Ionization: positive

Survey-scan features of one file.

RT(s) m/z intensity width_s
1069 184.984 6.0e2 3
1069 139.988 3.5e2 4
1069 117.961 2.8e2 5
1069 138.978 2.5e2 5
1069 142.991 2.2e2 3
1069 133.977 1.7e2 4
1069 144.981 1.1e2 6
1069 135.972 8.0e1 4
1069 274.900 7.9e1 5
1069 365.793 5.6e1 6
1069 369.796 4.9e1 7
1070 115.964 4.2e2 7
1070 111.018 2.3e2 4
1070 182.963 2.0e2 6
1070 101.508 1.3e2 5
1070 100.013 1.2e2 7
1070 101.011 1.2e2 4
1070 112.018 1.0e2 4
1070 109.968 5.3e1 8
1070 146.981 3.7e1 7
1070 111.521 3.3e1 4
1070 102.507 3.3e1 5
1071 137.965 1.4e2 9
1071 299.886 5.1e1 8
1071 183.963 3.8e1 7
1071 256.888 3.5e1 10
1072 154.969 1.6e2 11
1072 178.991 5.9e1 9
1073 126.969 4.5e1 10
1074 142.964 9.2e1 15
1074 263.870 5.8e1 12
1074 111.972 4.7e1 8
1074 185.987 3.3e1 13
1075 113.962 4.2e2 18
1075 410.780 4.0e1 13
1075 241.884 3.6e1 10
1075 147.960 3.3e1 6
1076 258.882 1.2e2 5
1076 408.786 8.8e1 9
1076 156.968 5.5e1 17
1077 141.957 5.2e2 19
1077 158.959 4.6e2 19
1077 186.957 2.6e2 27
1077 114.969 1.1e2 17
1077 145.931 1.0e2 33
1077 159.967 7.8e1 11
1077 117.935 6.4e1 24
1077 248.860 4.2e1 8
1077 363.791 4.2e1 7
1078 453.783 9.5e1 11
1078 140.988 8.1e1 7
1078 275.889 4.9e1 8
1078 480.695 4.4e1 8
1079 112.958 1.2e2 12
1079 128.951 1.2e2 18
1079 130.967 1.1e2 19
1079 246.863 9.1e1 8
1079 287.886 7.6e1 18
1079 494.805 3.2e1 8
1079 451.775 3.1e1 10
1079 640.601 3.1e1 14
1080 128.953 1.2e2 19
1080 259.859 6.5e1 8
1080 300.860 5.3e1 17
1080 291.820 3.7e1 9
1080 449.767 3.4e1 20
1081 298.855 6.5e1 12
1081 257.854 5.9e1 10
1081 300.865 5.0e1 7
1081 441.765 3.8e1 11
1081 253.858 3.2e1 15
1083 302.847 7.0e1 6
1083 256.857 4.4e1 15
1084 304.859 1.0e2 7
1084 445.766 3.7e1 19
1084 447.759 3.4e1 9
1085 301.854 5.8e1 13
1085 443.772 3.4e1 8
1086 330.848 3.1e1 13
1087 255.852 3.0e1 7
1090 259.855 4.7e1 13
1091 303.871 5.5e1 5
1094 298.852 3.8e1 6
1103 139.986 3.5e1 9
1103 182.961 3.3e1 17
1107 115.964 4.6e1 11
1109 130.967 2.9e1 10
1111 145.927 4.8e1 7
1114 186.961 1.2e2 6
1119 182.965 3.6e1 18
1122 139.987 5.6e1 46
1123 140.950 3.3e1 14
1123 114.963 3.1e1 5
1125 145.930 5.5e1 11
1137 145.931 5.4e1 7
1138 117.937 3.1e1 28
1142 145.953 1.2e2 50
1149 114.957 3.5e1 29
1150 186.970 7.6e1 8
